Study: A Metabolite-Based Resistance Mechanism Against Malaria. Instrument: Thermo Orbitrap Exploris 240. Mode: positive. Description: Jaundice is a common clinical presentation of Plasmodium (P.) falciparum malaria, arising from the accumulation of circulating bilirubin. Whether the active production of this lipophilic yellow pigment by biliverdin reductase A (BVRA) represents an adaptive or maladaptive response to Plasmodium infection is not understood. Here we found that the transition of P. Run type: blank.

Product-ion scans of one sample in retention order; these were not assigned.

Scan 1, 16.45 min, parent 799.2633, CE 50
strong (>30%): 84.0806 110.0716 120.0800
medium (5-30%): 89.3754 153.7816

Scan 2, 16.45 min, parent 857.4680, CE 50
strong (>30%): 455.9165

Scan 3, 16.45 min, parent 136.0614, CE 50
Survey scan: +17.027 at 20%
strong (>30%): 136.0617
medium (5-30%): 42.5641 45.7554 58.1436 94.0288

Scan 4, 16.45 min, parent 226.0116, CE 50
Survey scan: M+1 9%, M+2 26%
strong (>30%): 59.8329 70.4104 92.1483 101.5114 115.8142 140.5421 161.3092 208.3464

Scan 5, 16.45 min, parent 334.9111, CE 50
strong (>30%): 71.4202 75.2526 83.4431 94.4212 139.2741 164.2922

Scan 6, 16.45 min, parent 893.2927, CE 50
strong (>30%): 110.0710
medium (5-30%): 312.6905 392.3428 654.4239

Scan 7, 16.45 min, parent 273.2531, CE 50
strong (>30%): 52.6501 54.8154 55.6660 113.8523 157.1830 180.0802

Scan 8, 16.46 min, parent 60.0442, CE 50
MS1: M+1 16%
strong (>30%): 43.0178 60.0443
weak (<5%): 42.0339

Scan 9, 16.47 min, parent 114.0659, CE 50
strong (>30%): 44.0494 114.0654
medium (5-30%): 72.0807 86.0603

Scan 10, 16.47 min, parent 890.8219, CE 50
strong (>30%): 483.7941

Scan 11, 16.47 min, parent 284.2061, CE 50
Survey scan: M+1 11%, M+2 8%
strong (>30%): 83.3732 273.5892

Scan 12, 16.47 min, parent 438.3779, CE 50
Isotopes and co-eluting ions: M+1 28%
strong (>30%): 52.0437 76.0410 90.4333 174.5584 228.4251

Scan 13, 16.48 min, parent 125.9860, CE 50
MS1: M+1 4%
strong (>30%): 52.9269 64.0538 84.9601

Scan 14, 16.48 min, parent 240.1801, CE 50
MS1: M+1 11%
strong (>30%): 54.9927 89.0604 129.6701 162.9323 215.4799

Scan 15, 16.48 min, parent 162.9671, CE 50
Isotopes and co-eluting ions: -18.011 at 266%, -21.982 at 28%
strong (>30%): 41.3181 43.5038 46.0041 50.2972 51.6059 52.6490 52.9343 70.6212 93.4418 109.2461

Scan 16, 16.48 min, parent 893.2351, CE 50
strong (>30%): 406.2961 419.0765 431.3433 437.0227 461.8611 462.3918 494.3541 516.4632 592.3632 593.2419 605.1442 622.9093 626.3630 669.8619 715.1456 731.3510 775.6766 798.4960 830.3751

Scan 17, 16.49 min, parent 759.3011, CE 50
strong (>30%): 86.0963 89.8429 98.0302 105.4035 258.6807

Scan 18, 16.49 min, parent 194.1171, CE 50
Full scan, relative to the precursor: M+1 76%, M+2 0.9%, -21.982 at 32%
strong (>30%): 135.0440 194.1178
medium (5-30%): 58.0459 58.0652 107.0492

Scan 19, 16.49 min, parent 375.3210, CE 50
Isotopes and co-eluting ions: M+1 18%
strong (>30%): 52.4658 55.7453 94.3694 129.4290 141.0659 153.1468 232.1624

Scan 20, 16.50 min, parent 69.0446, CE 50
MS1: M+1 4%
strong (>30%): 69.0446
medium (5-30%): 42.3669

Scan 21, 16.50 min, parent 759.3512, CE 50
strong (>30%): 79.6314 84.0808 102.7772 110.0712 183.2433

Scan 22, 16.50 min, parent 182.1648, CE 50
strong (>30%): 56.0211 67.9957 78.9863 109.9072

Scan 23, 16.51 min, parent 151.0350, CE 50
strong (>30%): 45.0335 68.9817 128.0191
medium (5-30%): 42.9630 82.0137

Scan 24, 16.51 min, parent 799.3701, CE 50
strong (>30%): 84.0808 86.0962 110.0715
medium (5-30%): 195.1541

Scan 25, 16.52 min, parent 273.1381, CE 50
strong (>30%): 100.0294 167.0738 180.0804 244.2624

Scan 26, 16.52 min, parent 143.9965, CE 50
strong (>30%): 68.6594 72.0805 84.4934

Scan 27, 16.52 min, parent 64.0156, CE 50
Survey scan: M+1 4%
strong (>30%): 40.3392 56.0447

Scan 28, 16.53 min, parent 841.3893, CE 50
strong (>30%): 466.7024

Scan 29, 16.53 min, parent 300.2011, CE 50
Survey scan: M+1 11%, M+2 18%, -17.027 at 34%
strong (>30%): 73.9334 128.8523 128.8667 281.2650

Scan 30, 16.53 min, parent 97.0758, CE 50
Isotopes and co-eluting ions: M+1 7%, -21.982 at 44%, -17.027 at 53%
strong (>30%): 97.0760
medium (5-30%): 56.9216 61.5549 69.1523 79.7512 81.4187 91.3025
